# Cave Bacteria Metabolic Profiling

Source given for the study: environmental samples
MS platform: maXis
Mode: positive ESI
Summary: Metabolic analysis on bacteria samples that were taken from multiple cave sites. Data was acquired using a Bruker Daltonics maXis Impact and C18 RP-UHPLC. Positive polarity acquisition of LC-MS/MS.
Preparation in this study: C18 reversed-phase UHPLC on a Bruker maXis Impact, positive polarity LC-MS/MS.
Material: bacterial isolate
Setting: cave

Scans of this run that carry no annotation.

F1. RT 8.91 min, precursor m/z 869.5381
peak_mz | Abundance
95.094 | 46
109.101 | 48
159.072 | 48
181.960 | 48
194.972 | 47
197.121 | 46
230.991 | 46
267.095 | 46
276.983 | 46
278.958 | 45
284.818 | 52
298.158 | 44
305.246 | 71
339.289 | 48
340.290 | 64
361.264 | 45
379.282 | 163
501.259 | 53
537.482 | 83
584.250 | 56
587.277 | 55
605.293 | 177
605.542 | 53
606.292 | 68
607.292 | 67
609.268 | 69
611.260 | 46
643.525 | 999
643.680 | 53
644.525 | 381
645.529 | 153
694.441 | 45
865.506 | 136
866.506 | 300
867.506 | 153
869.536 | 306

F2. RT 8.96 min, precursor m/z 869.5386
peak_mz | Abundance
116.069 | 43
120.968 | 46
123.118 | 58
136.119 | 66
168.081 | 40
230.988 | 92
248.999 | 53
285.110 | 45
305.243 | 41
321.134 | 41
339.288 | 83
340.288 | 41
344.100 | 42
349.015 | 90
379.278 | 233
380.288 | 57
381.175 | 41
487.317 | 59
550.386 | 47
568.320 | 46
583.256 | 48
605.295 | 246
606.310 | 53
610.265 | 54
643.154 | 41
643.522 | 999
644.526 | 407
644.610 | 40
645.531 | 87
686.528 | 50
703.491 | 43
773.792 | 41
865.507 | 208
866.504 | 179
867.510 | 181
869.535 | 373

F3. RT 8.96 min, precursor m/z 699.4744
peak_mz | Abundance
95.088 | 38
97.101 | 45
114.917 | 45
117.093 | 41
119.095 | 40
125.136 | 50
126.135 | 40
164.008 | 58
175.128 | 42
186.124 | 44
195.002 | 55
199.110 | 41
233.170 | 49
291.215 | 54
311.147 | 37
327.229 | 37
334.162 | 94
340.188 | 37
359.216 | 40
371.242 | 71
389.248 | 99
407.203 | 39
429.274 | 60
447.288 | 44
448.293 | 39
505.331 | 50
506.335 | 90
523.460 | 57
524.474 | 75
535.486 | 41
561.477 | 116
563.368 | 53
563.506 | 39
621.416 | 41
622.419 | 52
699.471 | 999

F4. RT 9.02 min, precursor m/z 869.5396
peak_mz | Abundance
154.130 | 48
157.165 | 41
230.989 | 55
249.001 | 80
265.249 | 73
291.197 | 41
312.210 | 48
323.036 | 73
339.286 | 90
340.289 | 83
349.002 | 46
379.278 | 320
380.290 | 103
456.240 | 50
527.321 | 42
537.490 | 52
584.258 | 47
603.545 | 54
604.538 | 90
605.297 | 193
605.375 | 48
606.290 | 85
610.566 | 60
611.573 | 51
643.523 | 999
644.527 | 289
644.631 | 43
645.528 | 86
685.525 | 57
693.451 | 46
760.353 | 46
865.501 | 126
866.283 | 49
866.506 | 176
867.503 | 135
869.541 | 440

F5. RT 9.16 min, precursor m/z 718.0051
peak_mz | Abundance
111.114 | 228
113.099 | 204
115.076 | 241
117.090 | 463
147.001 | 169
181.197 | 158
195.003 | 483
233.173 | 213
255.150 | 244
331.204 | 220
332.151 | 162
369.327 | 191
382.219 | 154
389.247 | 347
445.276 | 171
445.335 | 160
447.289 | 448
448.286 | 228
477.376 | 274
487.313 | 184
505.333 | 430
507.343 | 178
523.467 | 162
545.356 | 200
545.465 | 158
563.375 | 320
564.372 | 259
577.514 | 999
578.518 | 316
619.403 | 255
620.407 | 160
621.417 | 248
622.415 | 250
623.425 | 167
679.455 | 384
680.452 | 156

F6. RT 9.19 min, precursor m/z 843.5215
peak_mz | Abundance
81.069 | 26
96.091 | 26
97.102 | 31
127.041 | 29
197.048 | 31
230.993 | 29
249.003 | 35
265.254 | 92
299.257 | 30
305.243 | 33
313.268 | 41
314.274 | 27
339.289 | 249
342.162 | 35
353.267 | 76
354.272 | 38
361.270 | 26
379.275 | 100
380.284 | 110
406.186 | 40
549.494 | 36
565.297 | 114
566.315 | 34
578.517 | 35
579.280 | 70
580.279 | 72
603.527 | 108
605.294 | 83
606.291 | 32
617.508 | 999
618.511 | 493
619.514 | 127
621.537 | 47
659.514 | 27
786.495 | 41
843.523 | 315

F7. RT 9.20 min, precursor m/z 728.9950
peak_mz | Abundance
87.043 | 134
101.096 | 61
108.087 | 107
113.105 | 61
115.073 | 92
117.089 | 286
157.120 | 151
159.895 | 58
175.132 | 105
183.150 | 56
184.072 | 94
186.122 | 161
195.002 | 390
225.215 | 58
233.173 | 89
247.096 | 79
266.115 | 63
291.218 | 74
294.104 | 70
311.112 | 134
321.244 | 62
347.200 | 59
389.247 | 135
447.282 | 134
504.575 | 62
505.331 | 127
537.484 | 311
563.370 | 63
577.468 | 57
590.518 | 64
592.884 | 57
622.434 | 82
679.459 | 80
680.469 | 61
727.459 | 61
728.996 | 999

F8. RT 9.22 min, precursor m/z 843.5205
peak_mz | Abundance
87.044 | 39
95.082 | 39
97.101 | 56
100.125 | 38
109.103 | 38
230.996 | 46
248.144 | 55
249.002 | 63
265.251 | 55
313.274 | 91
314.273 | 39
339.285 | 319
341.053 | 55
353.264 | 62
360.188 | 39
379.278 | 88
381.288 | 56
388.169 | 52
406.185 | 96
441.943 | 37
549.486 | 40
550.480 | 42
565.301 | 75
579.280 | 103
603.531 | 66
605.295 | 159
606.303 | 40
617.508 | 999
618.509 | 388
619.517 | 89
621.547 | 43
670.417 | 36
786.507 | 175
787.501 | 45
841.543 | 35
843.519 | 310

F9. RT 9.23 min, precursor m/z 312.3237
peak_mz | Abundance
85.104 | 140
86.113 | 114
95.082 | 80
100.077 | 146
102.090 | 118
109.099 | 93
114.056 | 86
116.107 | 80
121.102 | 105
130.122 | 232
137.056 | 86
142.073 | 93
144.053 | 104
145.064 | 83
151.131 | 79
151.148 | 79
152.073 | 95
155.093 | 115
157.107 | 86
161.139 | 99
165.099 | 108
166.087 | 114
191.116 | 80
199.107 | 93
209.136 | 99
211.150 | 89
215.100 | 91
223.206 | 96
239.229 | 89
241.244 | 95
256.261 | 92
264.182 | 89
268.317 | 111
287.265 | 88
310.310 | 219
312.324 | 999

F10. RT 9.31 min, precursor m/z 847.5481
peak_mz | Abundance
110.105 | 77
125.132 | 90
127.039 | 75
135.116 | 82
177.163 | 75
190.999 | 150
247.240 | 123
265.251 | 264
299.253 | 75
339.286 | 999
339.363 | 82
340.291 | 296
341.293 | 108
342.172 | 95
373.257 | 81
379.285 | 154
523.473 | 101
529.491 | 109
549.479 | 93
565.302 | 518
566.307 | 180
567.309 | 83
603.531 | 247
604.536 | 165
617.507 | 430
618.509 | 243
619.514 | 243
620.525 | 90
621.536 | 203
622.545 | 89
674.379 | 133
675.381 | 73
786.505 | 150
787.503 | 131
844.518 | 325
845.517 | 160

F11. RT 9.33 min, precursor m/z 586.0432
peak_mz | Abundance
100.087 | 64
145.123 | 72
174.060 | 56
177.126 | 68
183.171 | 59
208.926 | 70
217.163 | 76
221.934 | 64
245.935 | 103
254.997 | 57
262.093 | 56
288.997 | 74
299.153 | 58
302.134 | 70
302.774 | 66
307.224 | 59
310.988 | 57
330.237 | 60
331.025 | 59
349.269 | 59
357.396 | 61
368.983 | 65
371.323 | 63
372.136 | 58
393.968 | 116
413.015 | 82
413.974 | 97
455.986 | 153
456.985 | 58
475.994 | 227
476.991 | 64
493.998 | 74
558.011 | 999
559.020 | 239
562.486 | 59
586.045 | 473

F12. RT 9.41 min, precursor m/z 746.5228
peak_mz | Abundance
95.088 | 135
99.079 | 180
100.085 | 178
115.076 | 256
117.089 | 483
133.086 | 106
137.109 | 107
157.123 | 348
175.131 | 607
186.125 | 155
195.004 | 173
215.163 | 135
233.175 | 247
278.871 | 109
309.234 | 120
313.197 | 142
331.207 | 198
389.247 | 433
390.251 | 130
409.270 | 143
447.292 | 999
448.289 | 198
487.326 | 106
505.331 | 569
506.337 | 167
507.340 | 116
561.362 | 157
563.374 | 545
619.395 | 117
621.418 | 369
622.421 | 140
677.454 | 133
679.454 | 203
685.462 | 233
735.487 | 128
737.497 | 222

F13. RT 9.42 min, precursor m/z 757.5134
peak_mz | Abundance
86.100 | 43
87.046 | 40
99.080 | 56
117.090 | 83
144.930 | 34
154.880 | 44
157.130 | 34
184.074 | 53
186.123 | 65
229.224 | 41
233.172 | 45
335.226 | 35
339.121 | 39
351.256 | 39
365.139 | 103
365.232 | 49
386.150 | 34
389.248 | 62
390.117 | 34
393.287 | 41
398.429 | 36
407.236 | 54
413.270 | 52
447.291 | 76
505.328 | 42
538.486 | 42
545.366 | 35
563.370 | 64
564.374 | 46
621.413 | 42
622.421 | 33
700.491 | 35
737.500 | 35
755.458 | 43
755.511 | 47
757.513 | 999

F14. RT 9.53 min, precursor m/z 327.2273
peak_mz | Abundance
75.879 | 101
80.974 | 104
81.071 | 145
95.084 | 201
98.103 | 92
101.062 | 161
102.088 | 113
114.090 | 92
117.963 | 120
128.060 | 113
136.071 | 134
138.095 | 88
147.111 | 106
149.093 | 108
151.036 | 115
157.102 | 102
162.094 | 120
170.107 | 102
173.049 | 92
174.123 | 108
185.074 | 134
185.094 | 113
192.082 | 104
203.138 | 101
204.861 | 97
205.066 | 92
213.192 | 94
220.211 | 104
239.109 | 125
256.261 | 328
271.164 | 101
284.288 | 97
285.297 | 95
324.347 | 90
325.329 | 270
327.227 | 999

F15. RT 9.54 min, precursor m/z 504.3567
peak_mz | Abundance
136.026 | 105
142.080 | 89
153.159 | 110
179.139 | 89
187.193 | 108
194.057 | 98
229.150 | 86
229.188 | 115
232.104 | 107
232.186 | 110
236.051 | 108
239.177 | 89
245.013 | 115
251.048 | 117
269.135 | 119
282.037 | 107
291.112 | 662
291.145 | 96
292.109 | 86
293.215 | 93
301.254 | 112
313.207 | 110
313.253 | 101
347.176 | 999
348.180 | 270
389.203 | 89
403.149 | 88
403.239 | 311
431.199 | 89
437.088 | 100
457.352 | 95
489.372 | 89
501.345 | 156
501.485 | 138
502.329 | 105
502.831 | 105

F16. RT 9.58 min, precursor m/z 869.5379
peak_mz | Abundance
120.088 | 35
218.862 | 35
220.923 | 35
230.994 | 79
231.070 | 32
299.263 | 50
311.312 | 32
312.111 | 32
340.294 | 62
341.055 | 62
341.288 | 36
342.298 | 35
343.148 | 34
379.280 | 123
380.280 | 57
419.169 | 32
434.217 | 32
443.201 | 39
547.623 | 32
604.538 | 45
605.291 | 138
606.290 | 81
643.523 | 999
643.838 | 34
644.526 | 333
645.529 | 54
645.630 | 49
646.535 | 54
786.533 | 65
787.030 | 40
787.536 | 43
788.233 | 32
865.507 | 50
866.509 | 130
867.512 | 58
869.541 | 309

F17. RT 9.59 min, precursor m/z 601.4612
peak_mz | Abundance
99.103 | 16
115.077 | 15
121.090 | 19
123.120 | 17
136.124 | 15
137.132 | 16
144.080 | 19
149.025 | 15
163.150 | 16
207.104 | 15
230.155 | 15
234.256 | 18
258.153 | 16
263.178 | 15
264.266 | 16
265.130 | 17
267.221 | 15
273.151 | 16
274.256 | 15
277.250 | 17
321.248 | 15
327.228 | 14
331.072 | 15
341.233 | 17
344.294 | 16
360.212 | 14
409.246 | 16
415.389 | 19
449.973 | 14
496.783 | 18
552.892 | 15
558.018 | 23
588.511 | 17
598.579 | 17
599.476 | 15
601.461 | 999

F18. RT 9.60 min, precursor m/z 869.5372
peak_mz | Abundance
109.106 | 39
111.084 | 37
220.043 | 37
222.975 | 35
230.992 | 38
249.000 | 48
251.241 | 39
277.124 | 47
290.180 | 39
305.247 | 37
337.085 | 37
339.286 | 98
340.290 | 74
349.015 | 52
361.263 | 41
374.271 | 37
379.280 | 156
380.282 | 98
381.278 | 37
459.463 | 39
583.252 | 65
585.271 | 40
587.311 | 62
604.531 | 75
605.291 | 223
606.297 | 68
643.523 | 999
644.525 | 460
645.529 | 94
786.515 | 96
787.038 | 120
864.005 | 40
865.498 | 114
866.498 | 141
867.514 | 69
869.533 | 313

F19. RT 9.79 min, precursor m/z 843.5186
peak_mz | Abundance
106.054 | 43
111.114 | 36
157.122 | 51
193.125 | 39
197.123 | 54
212.982 | 35
230.990 | 46
265.247 | 44
282.037 | 63
291.220 | 35
299.257 | 42
303.297 | 37
305.245 | 39
313.273 | 60
335.246 | 45
339.288 | 83
340.289 | 58
351.143 | 39
353.262 | 83
379.277 | 142
380.275 | 51
550.596 | 38
567.318 | 45
570.193 | 39
579.284 | 89
581.263 | 39
605.292 | 94
606.299 | 45
607.288 | 41
617.507 | 999
617.582 | 45
618.513 | 390
619.518 | 68
620.823 | 39
664.925 | 40
843.523 | 213

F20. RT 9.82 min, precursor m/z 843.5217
peak_mz | Abundance
97.101 | 69
109.099 | 57
117.095 | 64
128.047 | 57
153.166 | 62
221.218 | 65
225.216 | 57
230.994 | 85
249.002 | 64
257.263 | 57
282.030 | 75
292.994 | 60
314.278 | 77
337.202 | 66
339.288 | 113
341.044 | 78
341.082 | 64
353.268 | 79
362.160 | 69
379.277 | 258
392.016 | 58
425.356 | 67
494.398 | 61
523.471 | 59
529.496 | 70
561.267 | 88
563.506 | 65
565.308 | 57
579.277 | 172
603.526 | 111
605.292 | 143
617.507 | 999
617.664 | 84
618.510 | 477
619.514 | 274
843.516 | 402

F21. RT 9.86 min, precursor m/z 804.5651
peak_mz | Abundance
99.078 | 294
117.090 | 865
137.104 | 226
157.121 | 538
175.132 | 789
186.121 | 441
215.149 | 206
215.154 | 308
233.173 | 420
244.160 | 202
291.210 | 292
313.195 | 440
329.193 | 204
331.208 | 721
371.239 | 264
389.249 | 887
445.273 | 352
447.291 | 999
448.291 | 226
487.315 | 302
505.333 | 855
506.331 | 370
563.371 | 703
563.454 | 204
564.373 | 304
621.418 | 909
622.423 | 460
623.414 | 238
679.457 | 671
680.463 | 290
719.476 | 248
735.483 | 232
737.503 | 711
738.499 | 250
795.546 | 380
796.541 | 272

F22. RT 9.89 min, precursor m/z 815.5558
peak_mz | Abundance
81.067 | 29
98.069 | 29
101.096 | 33
108.090 | 31
115.075 | 32
117.092 | 134
157.097 | 36
157.121 | 34
175.131 | 70
186.124 | 42
197.128 | 42
215.144 | 43
233.173 | 37
273.171 | 37
331.207 | 28
389.240 | 85
445.277 | 31
447.290 | 115
448.296 | 32
503.313 | 41
505.329 | 113
525.328 | 46
525.360 | 32
554.361 | 63
563.376 | 77
620.403 | 30
621.414 | 78
622.417 | 38
681.462 | 30
704.453 | 28
737.377 | 36
737.496 | 36
738.498 | 37
795.536 | 49
796.526 | 33
815.556 | 999

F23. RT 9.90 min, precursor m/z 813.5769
peak_mz | Abundance
108.082 | 261
117.089 | 999
157.121 | 402
175.133 | 548
177.097 | 210
177.117 | 250
186.120 | 304
215.161 | 218
229.926 | 284
233.173 | 402
299.724 | 215
360.250 | 204
362.157 | 279
378.150 | 201
387.238 | 204
389.247 | 623
438.278 | 218
447.289 | 482
448.290 | 339
478.137 | 224
505.328 | 686
506.324 | 362
510.161 | 284
554.866 | 204
563.380 | 511
564.372 | 290
603.397 | 405
620.388 | 212
621.412 | 537
639.488 | 356
679.457 | 321
736.503 | 230
737.493 | 537
738.500 | 210
795.534 | 244
796.562 | 304

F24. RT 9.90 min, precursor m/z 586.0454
peak_mz | Abundance
93.074 | 65
99.082 | 75
99.996 | 75
124.094 | 84
127.052 | 67
144.978 | 65
145.017 | 66
166.097 | 93
176.080 | 57
177.081 | 57
186.012 | 58
203.135 | 58
204.964 | 59
236.241 | 61
239.140 | 58
245.937 | 64
294.244 | 66
310.992 | 61
367.740 | 71
371.965 | 103
374.025 | 58
374.156 | 66
393.969 | 130
414.980 | 134
441.008 | 61
445.049 | 60
455.982 | 65
456.983 | 79
475.992 | 111
493.991 | 64
495.991 | 107
558.012 | 999
558.085 | 69
559.010 | 87
560.025 | 76
586.044 | 466

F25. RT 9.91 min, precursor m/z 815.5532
peak_mz | Abundance
99.083 | 42
108.088 | 45
115.076 | 67
117.091 | 106
157.124 | 60
175.133 | 140
186.125 | 80
197.112 | 54
210.112 | 41
215.152 | 55
227.911 | 45
233.175 | 82
234.098 | 43
274.140 | 42
305.096 | 40
311.187 | 44
313.193 | 49
331.209 | 52
380.225 | 42
389.248 | 67
447.291 | 128
467.805 | 41
487.330 | 41
505.335 | 134
523.468 | 77
563.383 | 68
564.372 | 45
621.403 | 78
622.410 | 56
639.510 | 52
641.472 | 45
679.453 | 132
737.501 | 44
756.527 | 61
796.547 | 57
815.553 | 999

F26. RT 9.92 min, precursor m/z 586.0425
peak_mz | Abundance
111.110 | 86
137.116 | 87
145.019 | 81
189.961 | 84
209.188 | 86
215.179 | 92
231.194 | 83
248.976 | 113
287.966 | 102
288.250 | 78
290.929 | 78
292.834 | 94
301.140 | 79
311.944 | 141
371.955 | 100
371.978 | 92
393.968 | 448
411.979 | 84
413.971 | 211
417.328 | 79
419.304 | 86
433.969 | 86
450.905 | 137
455.988 | 305
456.995 | 83
475.992 | 160
476.994 | 157
483.432 | 95
496.005 | 145
540.382 | 79
558.013 | 999
558.975 | 124
559.015 | 184
560.019 | 81
583.478 | 79
586.047 | 724

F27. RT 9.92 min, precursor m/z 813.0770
peak_mz | Abundance
99.081 | 221
117.091 | 426
156.177 | 219
157.101 | 451
157.122 | 210
161.056 | 205
175.134 | 421
186.121 | 216
195.005 | 429
233.169 | 280
244.158 | 219
291.211 | 244
302.203 | 208
362.155 | 338
363.161 | 260
389.247 | 515
429.274 | 249
447.287 | 999
448.294 | 230
453.126 | 246
467.322 | 257
488.335 | 249
503.312 | 238
505.325 | 628
506.331 | 338
523.459 | 238
526.362 | 221
561.354 | 213
621.411 | 310
639.485 | 379
640.494 | 208
661.469 | 210
677.454 | 244
679.453 | 257
707.381 | 230
795.532 | 293

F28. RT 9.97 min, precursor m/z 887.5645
peak_mz | Abundance
96.085 | 30
110.035 | 30
111.118 | 35
145.044 | 33
146.017 | 26
150.843 | 26
177.113 | 31
208.218 | 30
233.172 | 39
279.938 | 26
300.854 | 31
301.030 | 27
312.997 | 29
327.869 | 29
332.996 | 29
337.038 | 32
338.050 | 32
349.007 | 27
351.144 | 31
369.253 | 43
370.269 | 30
393.139 | 26
433.212 | 25
446.199 | 26
502.007 | 27
523.441 | 29
524.482 | 35
554.890 | 26
618.499 | 31
618.541 | 26
621.447 | 26
725.504 | 36
727.592 | 26
742.151 | 27
800.526 | 27
887.564 | 999

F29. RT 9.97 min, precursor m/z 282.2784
peak_mz | Abundance
83.084 | 652
102.091 | 601
106.074 | 559
110.115 | 838
111.114 | 533
119.083 | 542
133.082 | 584
133.103 | 542
135.082 | 550
143.081 | 533
145.103 | 940
149.134 | 584
150.023 | 999
150.040 | 610
157.100 | 669
158.078 | 525
159.076 | 796
159.125 | 745
163.187 | 533
173.133 | 525
175.148 | 508
181.066 | 525
185.139 | 517
186.129 | 669
189.160 | 550
193.103 | 754
197.131 | 635
211.114 | 584
215.145 | 542
225.131 | 804
236.202 | 533
239.174 | 550
241.160 | 796
251.102 | 517
267.203 | 542
282.275 | 762

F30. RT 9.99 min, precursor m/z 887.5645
peak_mz | Abundance
85.027 | 31
98.987 | 36
99.082 | 25
108.086 | 27
109.101 | 41
135.117 | 33
145.045 | 25
181.956 | 30
195.970 | 30
203.056 | 26
227.228 | 26
243.922 | 26
290.868 | 29
365.088 | 27
367.187 | 25
369.257 | 40
370.262 | 27
379.276 | 25
387.270 | 27
389.278 | 44
523.476 | 34
524.470 | 53
524.517 | 29
525.470 | 41
587.259 | 29
601.384 | 26
603.389 | 32
619.521 | 41
644.122 | 26
719.070 | 26
725.521 | 34
839.508 | 31
873.743 | 30
882.224 | 26
885.368 | 28
887.565 | 999

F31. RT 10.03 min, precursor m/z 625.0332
peak_mz | Abundance
393.969 | 42
413.975 | 23
415.969 | 22
455.984 | 31
475.991 | 40
477.987 | 51
540.003 | 119
541.008 | 37
558.014 | 41
622.028 | 999
623.030 | 303

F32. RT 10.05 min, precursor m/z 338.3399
peak_mz | Abundance
83.086 | 137
91.054 | 107
95.085 | 231
97.064 | 130
97.102 | 117
100.073 | 211
100.111 | 118
105.066 | 107
107.084 | 257
109.101 | 163
110.094 | 113
111.082 | 144
111.118 | 196
122.105 | 130
125.104 | 122
133.089 | 118
135.118 | 244
137.076 | 137
140.062 | 109
142.120 | 109
149.132 | 183
158.161 | 111
163.144 | 111
188.059 | 124
200.889 | 113
223.210 | 113
237.125 | 128
237.165 | 141
256.266 | 124
261.141 | 118
268.264 | 154
296.326 | 117
298.310 | 216
303.304 | 141
322.217 | 113
338.341 | 999

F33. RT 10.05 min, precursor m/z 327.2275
peak_mz | Abundance
91.056 | 101
95.082 | 77
96.087 | 83
97.099 | 132
98.982 | 73
123.042 | 93
133.116 | 97
135.112 | 87
136.045 | 73
151.094 | 80
155.039 | 83
163.143 | 83
167.005 | 73
167.147 | 116
170.159 | 76
175.142 | 71
180.173 | 81
189.162 | 72
191.144 | 69
212.134 | 72
214.119 | 81
215.199 | 91
219.139 | 88
238.100 | 80
238.132 | 88
240.110 | 72
247.243 | 77
248.241 | 77
253.192 | 79
260.243 | 72
265.114 | 81
281.190 | 84
283.170 | 71
285.292 | 120
309.203 | 72
327.227 | 999

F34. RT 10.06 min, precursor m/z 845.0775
peak_mz | Abundance
97.068 | 82
97.107 | 83
99.080 | 83
146.005 | 79
157.103 | 70
157.118 | 126
175.131 | 147
206.132 | 74
232.083 | 95
235.161 | 77
244.162 | 70
250.095 | 102
339.293 | 124
371.240 | 90
379.277 | 129
389.255 | 91
406.910 | 67
411.279 | 70
447.291 | 86
505.332 | 124
563.374 | 73
564.387 | 92
589.510 | 68
605.296 | 174
617.507 | 699
618.508 | 226
619.513 | 125
619.591 | 81
621.418 | 156
622.419 | 84
679.463 | 126
738.495 | 73
795.532 | 130
809.521 | 68
843.517 | 264
845.077 | 999

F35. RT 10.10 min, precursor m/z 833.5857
peak_mz | Abundance
108.083 | 158
115.073 | 176
117.090 | 736
157.106 | 362
157.122 | 418
175.132 | 516
176.135 | 304
186.125 | 476
197.112 | 161
215.148 | 290
233.175 | 372
255.156 | 203
273.185 | 175
313.197 | 212
371.234 | 243
387.232 | 267
389.249 | 999
390.254 | 333
445.278 | 160
447.290 | 572
448.292 | 181
503.319 | 352
505.330 | 487
506.334 | 172
545.362 | 155
563.375 | 484
564.377 | 397
621.417 | 448
622.420 | 235
623.422 | 182
677.433 | 158
679.452 | 442
680.469 | 269
737.493 | 365
795.540 | 286
796.553 | 184

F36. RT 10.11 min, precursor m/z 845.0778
peak_mz | Abundance
99.081 | 33
117.091 | 43
157.103 | 68
157.122 | 30
175.131 | 68
186.125 | 34
197.115 | 31
215.145 | 34
232.080 | 30
233.171 | 33
353.263 | 27
354.269 | 31
383.059 | 25
389.251 | 77
447.292 | 52
448.290 | 43
505.328 | 78
507.331 | 27
563.369 | 53
579.274 | 28
589.523 | 41
617.506 | 130
618.511 | 30
619.512 | 28
621.414 | 64
622.414 | 34
679.451 | 47
680.465 | 37
681.458 | 26
737.499 | 59
738.488 | 36
795.540 | 50
796.544 | 34
843.515 | 58
843.550 | 104
845.077 | 999

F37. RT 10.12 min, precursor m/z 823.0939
peak_mz | Abundance
87.045 | 357
95.085 | 128
97.068 | 124
97.099 | 126
108.085 | 999
115.076 | 472
117.090 | 464
136.124 | 147
137.101 | 304
157.122 | 399
159.135 | 198
175.131 | 525
176.131 | 152
195.151 | 206
209.036 | 142
215.169 | 121
231.159 | 122
233.173 | 434
251.183 | 135
291.215 | 219
305.972 | 126
309.221 | 187
313.273 | 250
350.270 | 136
367.272 | 338
380.725 | 121
425.309 | 252
429.278 | 126
539.288 | 140
544.298 | 161
549.477 | 154
563.502 | 157
564.501 | 224
764.519 | 168
765.173 | 121
821.551 | 173

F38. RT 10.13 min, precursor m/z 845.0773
peak_mz | Abundance
87.046 | 24
99.079 | 35
115.076 | 47
117.092 | 72
159.138 | 28
175.131 | 41
186.123 | 51
197.111 | 27
233.173 | 25
234.178 | 32
235.155 | 27
282.033 | 55
331.205 | 29
354.265 | 29
389.249 | 101
390.259 | 28
445.275 | 32
447.292 | 68
487.323 | 23
505.331 | 73
563.374 | 47
589.518 | 41
605.289 | 27
617.505 | 131
618.504 | 127
619.517 | 32
621.412 | 65
622.420 | 38
679.456 | 62
680.465 | 60
738.495 | 34
795.535 | 55
796.540 | 36
797.562 | 23
843.528 | 61
845.078 | 999

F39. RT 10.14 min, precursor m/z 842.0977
peak_mz | Abundance
97.066 | 322
99.080 | 383
117.091 | 687
137.106 | 253
157.101 | 322
157.118 | 316
175.133 | 220
186.122 | 418
215.142 | 422
233.173 | 375
244.162 | 192
291.219 | 206
313.270 | 304
331.208 | 312
335.267 | 185
371.234 | 204
389.248 | 699
390.253 | 236
447.291 | 669
448.292 | 190
503.310 | 243
505.330 | 367
506.342 | 188
561.357 | 232
563.371 | 999
564.375 | 232
617.507 | 650
618.513 | 503
619.402 | 296
620.389 | 192
621.422 | 457
622.422 | 185
679.465 | 518
735.472 | 269
737.500 | 530
795.546 | 377

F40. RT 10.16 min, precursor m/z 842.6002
peak_mz | Abundance
81.073 | 240
87.048 | 230
117.092 | 999
157.104 | 483
157.122 | 564
175.132 | 339
186.123 | 612
206.137 | 286
215.160 | 253
233.174 | 427
244.164 | 299
251.178 | 296
273.180 | 243
282.035 | 255
331.209 | 230
331.233 | 240
353.269 | 238
371.238 | 397
389.251 | 311
447.289 | 792
448.290 | 273
505.328 | 786
545.366 | 347
563.373 | 653
578.520 | 349
605.338 | 230
617.507 | 997
618.509 | 407
618.581 | 228
621.420 | 564
622.410 | 263
679.454 | 577
737.496 | 425
738.498 | 220
795.534 | 260
796.555 | 357
